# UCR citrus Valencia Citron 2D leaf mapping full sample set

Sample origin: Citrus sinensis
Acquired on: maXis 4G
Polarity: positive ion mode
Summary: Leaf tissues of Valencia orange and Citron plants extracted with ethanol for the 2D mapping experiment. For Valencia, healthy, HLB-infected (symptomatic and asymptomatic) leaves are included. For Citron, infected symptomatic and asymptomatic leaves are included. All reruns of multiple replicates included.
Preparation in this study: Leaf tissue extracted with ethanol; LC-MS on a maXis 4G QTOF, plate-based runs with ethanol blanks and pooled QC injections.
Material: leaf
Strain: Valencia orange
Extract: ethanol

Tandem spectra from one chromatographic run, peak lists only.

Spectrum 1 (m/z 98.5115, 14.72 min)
77.001: 8; 78.000: 5; 78.999: 6; 80.941: 6; 87.004: 100; 88.006: 13; 90.946: 8; 96.009: 49; 97.009: 15

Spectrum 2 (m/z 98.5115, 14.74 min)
77.999: 11; 87.003: 100; 88.023: 5; 90.010: 7; 95.010: 9; 96.009: 55; 97.006: 6

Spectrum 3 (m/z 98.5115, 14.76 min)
77.998: 11; 87.003: 100; 90.946: 9; 96.009: 65; 97.010: 10

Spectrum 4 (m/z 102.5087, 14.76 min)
79.020: 20; 88.023: 100; 91.001: 4; 97.030: 38; 99.016: 4; 101.004: 5

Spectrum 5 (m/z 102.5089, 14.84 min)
79.018: 25; 81.994: 6; 88.023: 100; 91.001: 13; 97.028: 26; 99.006: 8

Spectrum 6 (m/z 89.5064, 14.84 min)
77.997: 9; 86.006: 7; 87.003: 100

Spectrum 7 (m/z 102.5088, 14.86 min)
79.020: 49; 88.023: 79; 88.089: 17; 91.002: 12; 96.896: 5; 96.977: 8; 97.028: 100; 100.030: 14

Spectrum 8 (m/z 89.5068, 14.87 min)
77.997: 14; 86.006: 5; 87.004: 100

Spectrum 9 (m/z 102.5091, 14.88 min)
79.017: 37; 88.022: 100; 91.001: 16; 91.947: 11; 97.029: 32

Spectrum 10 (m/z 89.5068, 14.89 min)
77.999: 12; 86.004: 6; 87.004: 100

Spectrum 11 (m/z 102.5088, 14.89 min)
79.017: 40; 84.961: 8; 88.023: 100; 97.028: 19

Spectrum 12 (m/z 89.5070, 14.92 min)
77.998: 9; 87.003: 100

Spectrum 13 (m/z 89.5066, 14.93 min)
77.998: 6; 86.006: 10; 87.004: 100; 88.005: 4

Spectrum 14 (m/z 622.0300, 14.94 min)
116.989: 6; 182.969: 8; 209.956: 9; 225.991: 6; 226.919: 6; 245.941: 17; 247.936: 13; 259.910: 8; 285.967: 9; 287.930: 6; 291.941: 9; 309.950: 13; 331.958: 18; 392.004: 8; 393.967: 10; 413.975: 6; 455.991: 9; 622.029: 100

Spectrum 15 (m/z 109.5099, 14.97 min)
77.998: 12; 78.998: 6; 87.004: 100; 88.005: 7; 89.002: 5; 90.948: 8; 96.009: 49; 97.013: 5; 99.948: 15; 106.011: 7

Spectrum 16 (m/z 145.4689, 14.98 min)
84.961: 4; 121.966: 100; 123.963: 57; 131.962: 31; 133.962: 10

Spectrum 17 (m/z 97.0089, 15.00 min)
78.000: 12; 82.996: 6; 86.006: 11; 87.004: 100; 90.947: 11; 97.010: 14

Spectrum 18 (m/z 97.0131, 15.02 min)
77.999: 14; 86.000: 7; 87.004: 100; 88.002: 6; 90.950: 5; 93.000: 10; 95.012: 10
